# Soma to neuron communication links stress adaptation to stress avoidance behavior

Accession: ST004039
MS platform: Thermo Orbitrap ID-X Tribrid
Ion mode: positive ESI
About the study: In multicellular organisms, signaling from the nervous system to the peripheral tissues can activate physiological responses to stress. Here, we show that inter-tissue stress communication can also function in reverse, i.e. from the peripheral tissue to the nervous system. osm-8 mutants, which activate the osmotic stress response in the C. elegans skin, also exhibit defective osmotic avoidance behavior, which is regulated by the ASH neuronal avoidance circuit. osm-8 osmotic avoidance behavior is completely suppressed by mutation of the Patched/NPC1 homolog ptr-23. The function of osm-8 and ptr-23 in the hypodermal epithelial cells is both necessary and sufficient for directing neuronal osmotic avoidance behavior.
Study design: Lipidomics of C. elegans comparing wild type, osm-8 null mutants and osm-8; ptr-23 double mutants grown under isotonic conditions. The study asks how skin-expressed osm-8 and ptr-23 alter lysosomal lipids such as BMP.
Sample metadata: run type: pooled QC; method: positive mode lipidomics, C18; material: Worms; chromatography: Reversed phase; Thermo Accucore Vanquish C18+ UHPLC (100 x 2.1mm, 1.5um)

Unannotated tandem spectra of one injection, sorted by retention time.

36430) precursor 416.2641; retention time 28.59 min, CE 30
ms2 = {
    268.2073: 433,
    219.9056: 366,
    211.8367: 362,
    210.1070: 378,
    88.1120: 999
}

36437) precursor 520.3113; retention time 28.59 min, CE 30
ms2 = {
    395.3212: 670,
    227.8264: 525,
    102.1181: 665,
    99.0440: 620,
    97.0644: 722,
    88.1116: 999
}

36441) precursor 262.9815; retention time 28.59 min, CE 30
ms2 = {
    248.6490: 208,
    149.5057: 218,
    132.1389: 224,
    104.9921: 999,
    77.1800: 240
}

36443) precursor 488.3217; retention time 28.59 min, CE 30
ms2 = {
    349.8209: 370,
    279.0076: 371,
    201.0842: 372,
    110.1001: 381,
    102.1275: 366,
    88.1121: 999,
    53.0425: 350
}

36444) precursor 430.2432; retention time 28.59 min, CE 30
ms2 = {
    134.1370: 634,
    105.8518: 610,
    88.1119: 999,
    59.0600: 570,
    51.0569: 560
}

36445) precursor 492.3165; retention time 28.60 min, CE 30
ms2 = {
    97.0646: 856,
    88.1118: 999,
    74.0963: 594,
    58.0744: 450
}

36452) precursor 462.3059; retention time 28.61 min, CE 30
ms2 = {
    169.0869: 532,
    127.8383: 376,
    123.0806: 357,
    102.1277: 421,
    99.0447: 381,
    97.0650: 441,
    88.1119: 999,
    86.9183: 346,
    64.0745: 380,
    59.0604: 423
}

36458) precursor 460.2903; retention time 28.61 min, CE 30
ms2 = {
    402.9608: 501,
    274.2592: 437,
    119.0853: 710,
    102.1274: 460,
    88.1120: 999,
    74.0963: 716
}

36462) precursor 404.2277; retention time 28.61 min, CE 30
ms2 = {
    156.8108: 356,
    99.0440: 716,
    97.0642: 528,
    88.1120: 999,
    61.9106: 331,
    59.0047: 388
}

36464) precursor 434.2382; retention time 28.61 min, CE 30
ms2 = {
    306.0332: 423,
    254.9802: 456,
    227.7590: 542,
    169.0852: 772,
    113.0599: 602,
    99.0435: 932,
    97.0644: 972,
    88.1120: 894,
    74.0964: 999,
    62.0465: 418
}

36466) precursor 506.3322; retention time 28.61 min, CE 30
ms2 = {
    315.7247: 371,
    277.3003: 380,
    123.0805: 999,
    113.0579: 350,
    99.0438: 663,
    97.0641: 704,
    88.1120: 916
}

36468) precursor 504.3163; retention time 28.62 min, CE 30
ms2 = {
    205.1775: 319,
    102.1279: 499,
    88.1119: 999,
    77.0446: 275,
    59.0605: 300
}

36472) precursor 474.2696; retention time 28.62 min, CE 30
ms2 = {
    332.7116: 449,
    275.1001: 446,
    249.7242: 500,
    234.9913: 419,
    173.8444: 410,
    134.9321: 431,
    88.1119: 999
}

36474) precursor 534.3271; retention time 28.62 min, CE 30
ms2 = {
    508.5151: 999,
    415.2486: 924,
    88.1116: 901,
    77.9885: 846,
    59.0601: 886
}

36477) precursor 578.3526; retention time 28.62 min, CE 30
ms2 = {
    375.0938: 823,
    336.7635: 844,
    172.7351: 999,
    112.8346: 810
}

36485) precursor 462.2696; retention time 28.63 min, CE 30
ms2 = {
    151.9964: 364,
    115.0749: 562,
    102.1277: 663,
    99.0439: 542,
    88.1119: 999,
    60.0340: 460
}

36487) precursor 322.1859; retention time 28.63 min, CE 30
ms2 = {
    138.4357: 999,
    89.9406: 898,
    64.6309: 890,
    50.2934: 904
}

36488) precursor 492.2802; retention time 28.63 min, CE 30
ms2 = {
    470.7014: 763,
    224.8675: 875,
    150.9108: 785,
    128.9676: 798,
    97.0641: 999,
    77.1033: 779
}

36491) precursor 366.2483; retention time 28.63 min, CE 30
ms2 = {
    170.9825: 840,
    138.1819: 910,
    123.0806: 906,
    115.0751: 999,
    107.8518: 877,
    89.8646: 812
}

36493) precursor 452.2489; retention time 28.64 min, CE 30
ms2 = {
    197.4800: 999,
    125.9111: 999,
    67.0566: 965,
    56.5818: 854,
    55.7010: 844
}

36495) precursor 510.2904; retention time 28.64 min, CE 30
ms2 = {
    494.1807: 959,
    187.1229: 770,
    182.8548: 999,
    97.9931: 686
}

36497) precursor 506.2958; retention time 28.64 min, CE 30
ms2 = {
    433.9077: 379,
    123.0810: 514,
    99.0438: 542,
    88.1120: 999,
    74.0965: 434,
    54.9531: 349
}

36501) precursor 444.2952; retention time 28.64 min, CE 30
ms2 = {
    347.2147: 800,
    274.0887: 999,
    123.0801: 683,
    88.1123: 924
}

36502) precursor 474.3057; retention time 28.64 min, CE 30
ms2 = {
    422.3748: 390,
    385.9107: 350,
    123.0416: 370,
    88.1121: 999,
    62.8876: 388,
    59.0604: 477
}

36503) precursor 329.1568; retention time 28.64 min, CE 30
ms2 = {
    268.1956: 866,
    255.1201: 999,
    149.9760: 691,
    138.0656: 895
}

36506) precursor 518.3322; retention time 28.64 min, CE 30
ms2 = {
    247.2166: 837,
    221.8109: 705,
    97.0645: 999,
    88.1122: 810,
    74.0964: 804
}

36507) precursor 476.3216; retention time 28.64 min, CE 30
ms2 = {
    342.0071: 842,
    123.0803: 981,
    88.1117: 903,
    74.0963: 946,
    59.0605: 999
}

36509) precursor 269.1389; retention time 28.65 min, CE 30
ms2 = {
    232.9174: 736,
    123.0809: 999,
    121.1015: 824,
    101.8679: 743,
    97.9421: 876,
    59.0446: 723
}

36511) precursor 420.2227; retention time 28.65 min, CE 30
ms2 = {
    400.8813: 791,
    351.7317: 794,
    127.0299: 758,
    99.0439: 744,
    97.0647: 873,
    74.0964: 999,
    59.0605: 788,
    57.9750: 713
}

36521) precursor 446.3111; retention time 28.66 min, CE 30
ms2 = {
    345.1085: 335,
    183.9561: 286,
    97.0644: 395,
    88.1119: 999
}

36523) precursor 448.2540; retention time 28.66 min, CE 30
ms2 = {
    107.8964: 205,
    99.0440: 261,
    97.0646: 267,
    88.1119: 999
}

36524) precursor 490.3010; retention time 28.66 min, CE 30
ms2 = {
    385.5223: 434,
    115.8148: 462,
    108.3938: 370,
    88.1120: 999,
    84.2585: 396,
    74.0963: 470,
    59.0604: 575,
    56.5470: 435
}

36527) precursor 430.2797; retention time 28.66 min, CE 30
ms2 = {
    358.7073: 403,
    350.7107: 435,
    223.8376: 463,
    167.8283: 391,
    88.1120: 999,
    74.0965: 491
}

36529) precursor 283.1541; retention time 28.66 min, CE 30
ms2 = {
    283.1510: 547,
    109.1011: 503,
    104.9922: 999,
    79.9280: 504
}

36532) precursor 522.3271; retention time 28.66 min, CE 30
ms2 = {
    121.1002: 783,
    113.0595: 667,
    99.0439: 823,
    88.1122: 999
}

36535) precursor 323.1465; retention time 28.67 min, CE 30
ms2 = {
    323.1482: 999,
    293.1308: 768,
    172.0728: 619,
    70.8187: 944,
    64.7958: 650
}

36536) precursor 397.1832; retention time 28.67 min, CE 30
ms2 = {
    371.6994: 727,
    209.0764: 956,
    145.8465: 843,
    59.0605: 999
}

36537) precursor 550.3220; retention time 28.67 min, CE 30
ms2 = {
    420.9612: 999,
    302.3446: 826,
    224.9849: 947,
    161.2276: 737,
    143.2177: 841,
    114.8130: 867,
    59.7980: 745
}

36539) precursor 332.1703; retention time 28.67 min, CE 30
ms2 = {
    172.6510: 657,
    169.0868: 767,
    145.4171: 638,
    100.9852: 623,
    97.0651: 999,
    81.2042: 688,
    78.6976: 692,
    75.4207: 678,
    59.5762: 762,
    58.7821: 641
}

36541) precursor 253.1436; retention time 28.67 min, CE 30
ms2 = {
    253.1433: 909,
    196.1409: 803,
    123.6493: 999,
    74.9999: 913
}

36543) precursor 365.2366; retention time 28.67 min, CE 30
ms2 = {
    139.5083: 768,
    127.4186: 799,
    122.0718: 819,
    97.2915: 788,
    70.3081: 841,
    61.5074: 811,
    53.4107: 847,
    52.3788: 999
}

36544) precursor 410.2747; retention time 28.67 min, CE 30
ms2 = {
    369.3228: 999,
    236.7763: 891,
    198.9853: 924,
    101.0584: 879
}

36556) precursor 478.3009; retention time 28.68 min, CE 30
ms2 = {
    243.1954: 633,
    219.8828: 620,
    168.9580: 643,
    137.0964: 999,
    122.9393: 668,
    103.0092: 605,
    99.0433: 909,
    97.0648: 857,
    88.1124: 865,
    59.0604: 886
}

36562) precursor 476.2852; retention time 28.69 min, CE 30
ms2 = {
    404.1105: 553,
    155.1863: 564,
    99.0440: 715,
    88.1121: 999,
    74.0963: 653,
    59.0607: 700
}

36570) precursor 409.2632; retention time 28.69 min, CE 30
ms2 = {
    269.7377: 902,
    223.9459: 759,
    222.3034: 794,
    118.1663: 999,
    72.9960: 870
}

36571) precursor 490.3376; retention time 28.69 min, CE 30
ms2 = {
    340.1655: 297,
    191.8245: 302,
    123.0813: 355,
    88.1121: 999,
    59.0602: 586
}

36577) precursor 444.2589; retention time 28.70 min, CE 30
ms2 = {
    334.4955: 504,
    279.3623: 479,
    213.3335: 539,
    88.1121: 999,
    79.1729: 505,
    68.9585: 659,
    64.3990: 597,
    62.8128: 518
}

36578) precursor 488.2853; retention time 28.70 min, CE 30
ms2 = {
    410.2372: 396,
    408.3456: 413,
    399.6515: 340,
    137.0950: 332,
    88.1122: 999
}

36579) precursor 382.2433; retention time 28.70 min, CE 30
ms2 = {
    337.2101: 984,
    262.5584: 826,
    138.9989: 881,
    93.1362: 999,
    55.8386: 860
}

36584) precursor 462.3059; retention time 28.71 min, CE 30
ms2 = {
    202.8443: 298,
    199.9183: 364,
    150.0692: 350,
    123.0802: 654,
    94.9045: 371,
    88.1119: 999
}

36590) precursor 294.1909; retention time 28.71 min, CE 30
ms2 = {
    169.0858: 985,
    132.8547: 984,
    105.4681: 919,
    101.5761: 919,
    55.5216: 999,
    50.0129: 916
}

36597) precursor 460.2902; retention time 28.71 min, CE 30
ms2 = {
    236.0771: 499,
    188.1966: 511,
    123.0800: 511,
    119.0854: 691,
    88.1119: 999,
    74.0967: 549,
    59.0603: 680,
    57.0334: 614
}

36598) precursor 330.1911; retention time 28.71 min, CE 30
ms2 = {
    97.0243: 999
}

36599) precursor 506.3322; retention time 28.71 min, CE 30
ms2 = {
    466.0909: 454,
    286.8884: 447,
    101.0596: 420,
    97.0647: 666,
    88.1122: 999
}

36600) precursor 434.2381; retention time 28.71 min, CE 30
ms2 = {
    427.3199: 545,
    307.8362: 517,
    212.7538: 547,
    123.0803: 999,
    122.0114: 519,
    99.0440: 891,
    88.1120: 870,
    85.0279: 537,
    74.0964: 905
}

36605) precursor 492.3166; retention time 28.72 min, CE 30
ms2 = {
    301.3402: 543,
    103.1129: 591,
    97.0644: 736,
    88.1118: 728,
    74.0962: 999,
    64.0057: 590,
    59.0604: 791
}

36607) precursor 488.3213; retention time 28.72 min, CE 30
ms2 = {
    296.2686: 409,
    88.1118: 999,
    74.9565: 335,
    69.8116: 374,
    69.7572: 347,
    61.8632: 374,
    59.4420: 383,
    52.3070: 484
}

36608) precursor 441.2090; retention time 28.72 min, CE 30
ms2 = {
    407.5620: 927,
    399.7574: 948,
    328.8690: 886,
    288.6501: 924,
    278.3770: 875,
    249.5407: 869,
    212.8490: 999,
    84.4818: 919,
    67.4930: 934
}

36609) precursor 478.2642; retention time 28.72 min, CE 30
ms2 = {
    185.2083: 695,
    123.0804: 999,
    99.0437: 781,
    97.0643: 815,
    89.0109: 590,
    88.1121: 707
}

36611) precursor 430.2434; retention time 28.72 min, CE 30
ms2 = {
    252.7797: 269,
    208.4901: 281,
    121.1959: 274,
    88.1120: 999,
    57.2667: 267,
    57.2612: 235
}
